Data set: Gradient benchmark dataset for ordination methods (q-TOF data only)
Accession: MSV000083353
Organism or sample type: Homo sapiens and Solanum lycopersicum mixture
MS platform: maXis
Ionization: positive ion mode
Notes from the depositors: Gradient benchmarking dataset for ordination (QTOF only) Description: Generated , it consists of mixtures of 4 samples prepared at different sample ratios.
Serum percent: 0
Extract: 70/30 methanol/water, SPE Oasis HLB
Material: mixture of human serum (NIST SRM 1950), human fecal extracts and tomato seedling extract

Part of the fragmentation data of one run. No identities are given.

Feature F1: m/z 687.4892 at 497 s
319.224 <37>  320.228 <7>  331.222 <4>  391.245 <100>  392.249 <19>.

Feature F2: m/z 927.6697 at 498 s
253.108 <4>  271.124 <6>  335.187 <12>  336.193 <3>  353.199 <100>  354.208 <19>  371.211 <15>  376.215 <5>  631.424 <61>  632.427 <26>  633.419 <3>.

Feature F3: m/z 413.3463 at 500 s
95.087 <5>  107.083 <7>  109.099 <9>  119.085 <4>  123.080 <3>  130.086 <4>  133.098 <3>  135.082 <7>  151.075 <100>  152.075 <6>  159.118 <4>  165.089 <7>  177.093 <12>  191.106 <37>  192.107 <6>  203.105 <4>  205.119 <13>  211.150 <4>.

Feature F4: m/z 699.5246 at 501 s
209.045 <5>  271.165 <5>  331.253 <15>  332.267 <5>  333.176 <5>  345.183 <5>  347.222 <15>  353.201 <5>  375.239 <5>  391.242 <100>  392.247 <23>  393.262 <10>  423.223 <4>  431.276 <6>  524.511 <8>  525.498 <4>  697.413 <76>  697.468 <11>.

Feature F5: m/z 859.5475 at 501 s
143.034 <1>  172.039 <1>  181.106 <1>  247.207 <2>  313.261 <1>  351.160 <1>  361.281 <1>  391.241 <1>  414.289 <1>  419.275 <1>  441.291 <1>  493.227 <1>  508.255 <1>  523.323 <1>  773.436 <1>  857.373 <1>  859.535 <100>.

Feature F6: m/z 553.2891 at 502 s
91.054 <3>  154.118 <3>  201.025 <4>  205.118 <3>  251.137 <3>  347.191 <6>  353.192 <3>  451.247 <4>  465.216 <4>  466.221 <4>  482.251 <5>  509.255 <18>  525.250 <4>  525.282 <4>  535.268 <10>  536.270 <5>  551.370 <4>  553.282 <100>.

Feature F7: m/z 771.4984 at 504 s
393.262 <5>  394.260 <7>  397.273 <100>  398.276 <23>  399.277 <5>  401.244 <4>  449.254 <4>  623.413 <6>.

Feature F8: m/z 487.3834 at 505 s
164.034 <8>  166.046 <3>  232.060 <24>  233.059 <3>  250.070 <100>  251.072 <21>  352.220 <3>  370.239 <3>  388.251 <4>  447.219 <3>  449.260 <11>  485.347 <3>  487.376 <77>.

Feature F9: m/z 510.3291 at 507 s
133.099 <23>  135.116 <24>  136.039 <23>  147.116 <32>  149.130 <20>  159.117 <27>  161.132 <30>  170.151 <20>  175.148 <26>  177.128 <47>  201.164 <28>  215.183 <20>  236.093 <46>  321.259 <38>  339.269 <26>  492.311 <100>  493.311 <34>  494.325 <24>.

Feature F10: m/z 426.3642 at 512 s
85.027 <100>  111.079 <17>  144.100 <47>  145.104 <12>  149.095 <13>  159.116 <11>  161.131 <14>  173.136 <8>  175.146 <12>  187.153 <9>  241.142 <10>  317.178 <14>  324.325 <74>  325.331 <18>  335.182 <8>  339.217 <24>  357.230 <18>  367.281 <14>.

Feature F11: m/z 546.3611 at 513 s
104.082 <4>  104.105 <32>  146.979 <18>  184.071 <5>  216.980 <4>  227.126 <4>  232.059 <4>  250.071 <4>  341.303 <21>  342.312 <8>  443.260 <4>  487.281 <100>  488.288 <27>  489.288 <4>  506.370 <3>.

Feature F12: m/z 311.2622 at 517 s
79.052 <17>  80.054 <4>  81.068 <24>  91.053 <5>  93.069 <24>  94.070 <10>  95.062 <4>  95.084 <100>  96.087 <4>  105.068 <6>  107.083 <26>  109.101 <61>  121.100 <62>  122.106 <6>  123.113 <7>  135.116 <22>  137.130 <9>  163.149 <3>.

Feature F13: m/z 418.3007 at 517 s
108.044 <15>  136.038 <100>  137.043 <11>  137.057 <8>  152.035 <45>  154.050 <20>  164.034 <7>  180.028 <10>  204.065 <12>  218.080 <12>  222.073 <9>  232.096 <12>  236.091 <11>  246.113 <11>  250.108 <9>  264.123 <9>  400.282 <12>  418.295 <17>.

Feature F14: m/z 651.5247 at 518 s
323.256 <13>  351.251 <100>  352.255 <20>.

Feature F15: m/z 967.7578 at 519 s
339.220 <10>  357.230 <48>  358.234 <9>  375.243 <22>  376.245 <4>  639.487 <29>  640.488 <9>  641.495 <3>  667.482 <100>  668.484 <39>  669.487 <8>.

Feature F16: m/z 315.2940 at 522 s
77.036 <5>  81.071 <16>  91.057 <6>  93.068 <31>  94.070 <6>  95.085 <100>  97.064 <8>  97.101 <4>  105.068 <11>  107.085 <29>  109.099 <46>  110.104 <5>  121.100 <52>  123.118 <12>  135.116 <26>  149.132 <8>  209.132 <4>  262.261 <6>.

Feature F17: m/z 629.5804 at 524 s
93.069 <10>  95.084 <50>  97.099 <11>  107.083 <12>  109.100 <48>  121.100 <63>  123.116 <23>  135.116 <54>  137.133 <16>  149.131 <29>  163.146 <9>  165.162 <13>  205.195 <10>  261.259 <100>  262.264 <13>  279.268 <42>  297.279 <41>  298.284 <11>.

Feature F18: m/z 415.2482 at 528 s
135.118 <7>  136.039 <6>  137.058 <100>  138.060 <5>  147.115 <6>  149.136 <6>  161.063 <8>  165.091 <6>  177.089 <12>  188.109 <5>  191.101 <7>  205.108 <7>  207.104 <6>  263.233 <6>  313.215 <5>  412.288 <8>.

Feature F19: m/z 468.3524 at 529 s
98.985 <4>  131.087 <4>  149.094 <5>  155.009 <6>  165.091 <3>  196.061 <4>  294.260 <3>  294.314 <100>  295.320 <32>  296.318 <5>  305.249 <4>  312.325 <25>  313.321 <5>  357.231 <3>  392.294 <8>  393.299 <3>.

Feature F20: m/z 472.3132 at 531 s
132.045 <3>  134.059 <4>  153.041 <4>  160.038 <5>  178.050 <35>  179.054 <4>  196.060 <100>  197.064 <12>  238.069 <8>  354.245 <6>  355.242 <4>  372.259 <7>.

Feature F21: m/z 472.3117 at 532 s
134.059 <7>  160.038 <10>  178.049 <41>  179.051 <4>  196.060 <100>  197.063 <8>  220.061 <5>  238.071 <4>  354.244 <4>  372.253 <8>  454.298 <3>.

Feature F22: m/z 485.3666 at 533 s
145.083 <1>  159.095 <1>  160.075 <1>  186.063 <1>  187.068 <2>  188.073 <1>  209.068 <1>  226.093 <1>  238.066 <1>  321.277 <25>  322.284 <7>  323.278 <1>  483.346 <2>  485.360 <100>.

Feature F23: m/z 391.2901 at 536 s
109.064 <4>  137.059 <100>  137.095 <6>  138.063 <13>  149.091 <5>  151.076 <4>  161.097 <3>  163.074 <10>  164.081 <4>  165.090 <46>  166.095 <4>  177.090 <55>  178.093 <10>  191.106 <19>  205.121 <7>.

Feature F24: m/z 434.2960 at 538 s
95.083 <6>  108.040 <5>  109.100 <9>  123.116 <5>  136.039 <100>  137.042 <13>  141.126 <23>  147.115 <7>  154.049 <39>  161.134 <5>  199.113 <8>  241.157 <6>  245.224 <10>  253.253 <8>  263.235 <7>  276.160 <9>  398.267 <6>  416.277 <12>.

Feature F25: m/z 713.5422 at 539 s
359.257 <100>  360.259 <25>  377.265 <43>  378.268 <12>  711.430 <6>.

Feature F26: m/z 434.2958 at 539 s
95.085 <6>  97.101 <3>  107.084 <4>  108.044 <8>  109.100 <6>  123.116 <10>  136.039 <100>  137.042 <11>  141.127 <19>  154.050 <43>  161.132 <3>  169.157 <4>  235.241 <5>  245.229 <5>  253.253 <5>  263.237 <3>  276.159 <7>  416.282 <7>.

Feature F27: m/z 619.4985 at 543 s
321.241 <100>  322.245 <20>.

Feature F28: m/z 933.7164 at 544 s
337.206 <4>  355.217 <26>  356.221 <5>  373.228 <14>  635.459 <100>  636.463 <38>  637.465 <8>.

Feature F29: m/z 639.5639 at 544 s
95.085 <8>  109.101 <10>  121.101 <10>  123.117 <9>  133.101 <7>  135.117 <10>  141.127 <35>  147.117 <7>  161.133 <7>  175.149 <7>  245.228 <20>  253.255 <30>  263.239 <23>  281.249 <28>  287.275 <10>  299.260 <100>  300.263 <20>  323.296 <18>.

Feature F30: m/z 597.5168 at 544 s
95.085 <4>  109.100 <5>  123.117 <8>  141.127 <32>  142.131 <4>  161.133 <4>  179.144 <4>  235.242 <7>  245.228 <19>  246.229 <5>  253.254 <27>  254.255 <5>  263.239 <19>  264.243 <4>  281.250 <20>  282.251 <4>  299.260 <100>  300.263 <22>.

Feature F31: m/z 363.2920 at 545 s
98.977 <22>  109.102 <7>  116.987 <11>  137.132 <5>  151.148 <5>  169.125 <19>  172.123 <6>  181.125 <6>  187.135 <7>  190.127 <12>  303.196 <7>  304.201 <5>  321.213 <22>  322.218 <8>  323.231 <7>  340.227 <6>  360.770 <5>  363.290 <100>.

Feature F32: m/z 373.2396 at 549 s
83.088 <4>  85.945 <4>  93.067 <5>  95.051 <5>  95.086 <5>  101.995 <4>  113.059 <21>  125.019 <9>  159.013 <5>  161.134 <4>  163.001 <3>  189.162 <4>  191.027 <3>  195.061 <3>  291.228 <6>  292.233 <4>  313.222 <4>  373.237 <100>.

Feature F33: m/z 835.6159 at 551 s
373.237 <42>  374.240 <9>  484.354 <34>  485.363 <100>  486.367 <29>  487.367 <5>.

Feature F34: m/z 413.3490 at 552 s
119.083 <7>  131.083 <9>  148.062 <6>  151.076 <29>  162.070 <6>  165.093 <8>  177.092 <100>  178.095 <15>  188.085 <7>  189.091 <7>  191.108 <28>  203.111 <13>  205.124 <5>  231.148 <6>  355.216 <12>  356.225 <9>  373.230 <8>  413.352 <7>.

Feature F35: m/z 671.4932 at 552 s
125.018 <4>  321.241 <13>  355.214 <4>  373.238 <100>  374.240 <25>  375.244 <3>  615.337 <3>.

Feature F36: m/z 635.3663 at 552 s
123.043 <4>  177.057 <4>  203.072 <4>  217.086 <4>  231.090 <13>  297.077 <5>  321.242 <100>  322.244 <25>  337.208 <21>  337.271 <35>  338.280 <6>  355.218 <84>  356.224 <12>  357.203 <5>  373.228 <23>  423.292 <13>  575.343 <10>  576.353 <5>.

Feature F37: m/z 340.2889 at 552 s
81.068 <10>  107.085 <17>  109.099 <13>  119.085 <10>  121.102 <12>  133.102 <17>  135.113 <12>  142.158 <12>  147.113 <14>  154.121 <13>  161.135 <10>  172.136 <23>  263.245 <13>  280.264 <96>  281.269 <31>  298.275 <100>  299.282 <13>  340.286 <29>.

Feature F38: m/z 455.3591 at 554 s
95.088 <5>  135.116 <9>  147.116 <5>  161.134 <6>  173.133 <5>  175.150 <6>  177.166 <6>  187.150 <7>  189.165 <8>  191.180 <10>  201.165 <15>  235.169 <7>  247.167 <8>  257.194 <6>  283.204 <6>  419.333 <5>  437.347 <5>  455.355 <100>.

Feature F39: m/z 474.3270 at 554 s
132.043 <3>  134.060 <8>  153.042 <6>  160.040 <13>  178.050 <56>  179.055 <7>  196.061 <100>  197.064 <11>.

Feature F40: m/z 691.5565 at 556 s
337.274 <15>  377.268 <100>  378.271 <32>  519.294 <3>.

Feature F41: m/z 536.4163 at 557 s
86.094 <7>  104.106 <76>  124.998 <30>  153.015 <11>  161.135 <5>  181.055 <7>  184.074 <100>  185.080 <7>  195.068 <7>  199.030 <7>  201.002 <6>  209.082 <5>  215.979 <5>  243.137 <7>  348.247 <5>  351.186 <5>  534.373 <7>  536.411 <30>.

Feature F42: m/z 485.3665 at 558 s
186.071 <1>  187.072 <1>  316.309 <2>  321.278 <34>  322.283 <5>  485.362 <100>.

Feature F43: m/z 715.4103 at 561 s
121.103 <3>  123.117 <2>  145.044 <3>  185.044 <2>  243.086 <2>  247.135 <2>  299.119 <2>  307.228 <4>  363.291 <3>  377.268 <5>  391.239 <2>  465.214 <13>  466.215 <5>  469.274 <2>  491.263 <31>  492.265 <5>  493.276 <2>  715.405 <100>.

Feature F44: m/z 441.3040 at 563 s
95.085 <3>  98.974 <6>  105.068 <2>  113.977 <2>  116.987 <3>  121.102 <6>  133.103 <8>  135.114 <4>  151.074 <3>  165.091 <14>  175.028 <3>  183.042 <3>  201.050 <3>  219.141 <2>  315.198 <4>  317.200 <2>  335.192 <10>  441.302 <100>.

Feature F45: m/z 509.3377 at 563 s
95.084 <4>  109.099 <3>  116.985 <5>  133.100 <5>  134.997 <3>  136.085 <3>  165.090 <89>  166.094 <6>  184.078 <3>  187.119 <5>  190.100 <4>  203.144 <4>  205.122 <50>  206.133 <7>  245.048 <100>  246.053 <14>  285.081 <38>  286.083 <7>.

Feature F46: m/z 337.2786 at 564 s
91.052 <26>  93.070 <50>  95.084 <100>  96.090 <18>  105.068 <61>  107.086 <64>  109.101 <53>  119.085 <41>  121.101 <84>  133.101 <44>  135.116 <42>  147.118 <29>  149.132 <14>  161.136 <25>  175.148 <12>  203.037 <31>  259.238 <15>  293.211 <12>.

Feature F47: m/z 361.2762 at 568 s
95.085 <4>  98.975 <29>  107.087 <2>  109.101 <2>  116.063 <2>  116.965 <2>  116.982 <7>  134.997 <6>  147.115 <2>  151.026 <2>  152.107 <2>  153.009 <5>  189.122 <7>  190.124 <5>  198.127 <5>  243.137 <2>  335.228 <4>  361.273 <100>.

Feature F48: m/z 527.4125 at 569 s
98.975 <17>  109.100 <6>  116.985 <7>  134.996 <7>  153.006 <3>  168.118 <5>  189.122 <95>  190.126 <5>  198.127 <100>  199.131 <7>  207.131 <6>  321.281 <6>  335.226 <6>  358.264 <61>  358.765 <29>  359.266 <5>  377.237 <40>  378.239 <7>.

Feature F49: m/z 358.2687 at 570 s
95.083 <20>  98.975 <100>  107.084 <13>  109.100 <15>  116.985 <33>  119.084 <12>  123.116 <13>  134.996 <32>  135.115 <15>  145.105 <9>  147.116 <11>  153.007 <12>  168.120 <10>  189.122 <40>  198.129 <32>  279.271 <10>  321.280 <12>  335.229 <23>.

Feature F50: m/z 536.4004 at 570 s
98.975 <35>  109.098 <24>  121.099 <16>  184.075 <19>  189.122 <100>  198.128 <94>  203.023 <21>  241.039 <18>  245.034 <22>  297.101 <16>  321.277 <43>  322.282 <18>  358.266 <38>  358.766 <20>  377.240 <71>  393.209 <45>  395.209 <35>  397.216 <16>.

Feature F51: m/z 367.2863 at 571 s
95.082 <6>  98.974 <29>  109.100 <6>  116.985 <9>  121.103 <6>  131.001 <23>  149.012 <23>  149.135 <6>  150.971 <7>  153.023 <6>  167.022 <22>  183.034 <6>  189.122 <6>  198.121 <8>  245.031 <6>  337.203 <17>  338.210 <6>  367.284 <100>.

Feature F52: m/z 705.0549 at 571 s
189.123 <29>  198.127 <45>  321.278 <17>  358.265 <100>  358.767 <40>  359.267 <12>  361.270 <26>  362.276 <17>  363.283 <12>  365.257 <6>  366.260 <8>  367.281 <59>  368.286 <10>  377.236 <19>  378.241 <5>  393.210 <13>  395.209 <13>  397.211 <7>.

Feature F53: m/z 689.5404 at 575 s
91.053 <3>  135.118 <4>  253.147 <5>  335.257 <55>  336.261 <19>  375.247 <8>  377.266 <100>  378.269 <20>  379.278 <4>  513.350 <4>.

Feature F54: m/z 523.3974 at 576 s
109.099 <3>  121.066 <3>  144.080 <100>  145.086 <8>  149.093 <3>  155.008 <8>  156.079 <30>  164.084 <5>  165.090 <17>  178.127 <3>  184.074 <11>  185.079 <4>  185.107 <6>  205.123 <4>  216.106 <6>  245.133 <6>  392.314 <4>  479.365 <5>.

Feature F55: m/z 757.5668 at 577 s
161.131 <6>  184.073 <10>  215.178 <9>  245.050 <20>  275.195 <12>  353.268 <13>  357.279 <47>  358.288 <11>  377.268 <95>  378.270 <21>  383.154 <10>  399.251 <6>  400.257 <9>  401.270 <6>  403.283 <100>  404.287 <31>  427.279 <7>  461.255 <7>.

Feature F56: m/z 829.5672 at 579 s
151.074 <4>  267.124 <3>  277.219 <6>  375.253 <3>  425.264 <4>  426.276 <100>  427.282 <85>  428.283 <19>  463.232 <3>  827.497 <8>  827.554 <5>  829.563 <34>.

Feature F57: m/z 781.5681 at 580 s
151.075 <10>  184.073 <13>  275.201 <8>  277.210 <19>  357.276 <10>  375.254 <49>  376.249 <8>  377.268 <90>  378.272 <30>  379.273 <8>  393.229 <10>  425.265 <8>  426.276 <100>  427.280 <51>  428.274 <9>  429.236 <8>  438.271 <11>  439.254 <9>.

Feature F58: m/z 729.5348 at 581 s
337.205 <6>  374.261 <8>  374.762 <4>  375.252 <57>  376.254 <13>  377.267 <100>  378.271 <20>.

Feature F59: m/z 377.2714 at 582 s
81.067 <6>  93.070 <6>  95.087 <9>  123.115 <8>  131.003 <12>  136.036 <18>  145.099 <8>  149.011 <21>  167.022 <18>  319.198 <16>  320.197 <12>  337.205 <58>  338.211 <40>  339.217 <9>  341.202 <15>  361.225 <6>  375.251 <7>  377.268 <100>.

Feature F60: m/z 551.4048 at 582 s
109.101 <6>  123.117 <5>  131.002 <17>  149.011 <17>  167.022 <13>  197.121 <22>  206.125 <6>  223.050 <5>  263.238 <14>  319.195 <22>  320.201 <5>  337.206 <100>  337.275 <11>  338.208 <21>  355.218 <8>  374.258 <19>  374.762 <7>  393.231 <9>.

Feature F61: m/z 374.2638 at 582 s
95.085 <5>  109.099 <6>  131.001 <14>  133.099 <4>  135.116 <3>  149.011 <17>  161.131 <3>  167.023 <15>  175.149 <3>  263.237 <8>  264.243 <3>  319.195 <25>  320.199 <5>  337.206 <100>  337.272 <3>  338.208 <20>  355.218 <13>.

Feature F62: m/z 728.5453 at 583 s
197.120 <14>  206.126 <6>  243.145 <6>  263.239 <4>  319.196 <3>  337.206 <16>  337.275 <3>  338.212 <3>  374.260 <64>  374.761 <29>  375.258 <13>  376.255 <3>  377.268 <100>  378.271 <10>  393.233 <4>.

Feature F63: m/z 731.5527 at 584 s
197.119 <4>  337.207 <6>  374.260 <18>  374.761 <9>  375.257 <6>  377.267 <100>  378.271 <24>.

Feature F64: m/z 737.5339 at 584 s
109.101 <10>  243.018 <17>  245.227 <37>  257.033 <20>  263.237 <100>  264.241 <17>  271.044 <13>  313.092 <12>  335.167 <71>  336.171 <11>  337.277 <38>  379.274 <13>  403.285 <11>  409.205 <32>  410.205 <10>  411.206 <48>  412.212 <20>  413.204 <21>.

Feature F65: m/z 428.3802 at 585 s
85.027 <45>  86.031 <5>  135.080 <5>  144.101 <29>  149.096 <6>  151.076 <13>  165.092 <11>  177.092 <13>  191.108 <25>  205.123 <17>  286.267 <5>  311.296 <38>  312.300 <9>  337.205 <28>  338.210 <11>  355.212 <5>  369.304 <10>  428.375 <100>.

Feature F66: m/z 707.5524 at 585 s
353.267 <78>  354.269 <13>  375.251 <74>  376.256 <16>  377.268 <100>  378.272 <24>  379.275 <3>.

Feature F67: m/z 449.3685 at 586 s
109.100 <5>  135.079 <12>  147.120 <5>  149.132 <6>  151.076 <100>  159.122 <5>  163.081 <5>  164.081 <6>  165.090 <50>  166.096 <10>  177.057 <8>  177.092 <40>  187.110 <5>  191.107 <66>  192.109 <9>  205.123 <19>  217.128 <6>  221.116 <5>.

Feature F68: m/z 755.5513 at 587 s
184.073 <6>  375.250 <100>  376.255 <30>  377.265 <20>  399.251 <6>  403.283 <77>  404.292 <16>.

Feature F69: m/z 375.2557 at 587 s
95.082 <4>  113.054 <5>  130.997 <4>  132.089 <3>  136.042 <9>  140.988 <3>  148.043 <3>  154.991 <3>  156.997 <3>  166.052 <3>  193.046 <4>  227.057 <4>  228.066 <3>  317.179 <12>  335.187 <8>  337.198 <5>  349.281 <3>  375.253 <100>.

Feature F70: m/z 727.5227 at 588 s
375.251 <100>  376.256 <21>  377.264 <10>.

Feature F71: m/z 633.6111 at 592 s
81.069 <10>  95.085 <83>  97.100 <32>  109.100 <100>  111.116 <33>  123.116 <53>  125.132 <10>  137.132 <38>  151.147 <15>  165.164 <9>  179.180 <7>  193.196 <9>  207.211 <10>  263.273 <54>  264.277 <13>  281.284 <50>  282.286 <12>  299.295 <34>.

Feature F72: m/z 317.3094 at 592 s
79.053 <3>  81.070 <22>  91.053 <6>  93.071 <8>  95.084 <100>  96.088 <10>  97.099 <6>  107.084 <4>  109.100 <60>  110.102 <6>  123.117 <16>  124.121 <4>  137.130 <4>.

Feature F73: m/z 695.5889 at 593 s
125.020 <5>  255.162 <4>  275.238 <5>  293.246 <4>  315.234 <4>  335.193 <4>  339.287 <94>  340.290 <22>  341.168 <4>  341.290 <6>  375.252 <79>  376.258 <92>  377.259 <24>  378.263 <6>  379.282 <100>  380.291 <28>  381.289 <7>  515.375 <4>.

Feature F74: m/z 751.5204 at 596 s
125.019 <6>  161.131 <6>  374.305 <15>  375.251 <96>  376.256 <13>  399.252 <100>  400.254 <22>  401.267 <39>  402.276 <6>  403.282 <20>.
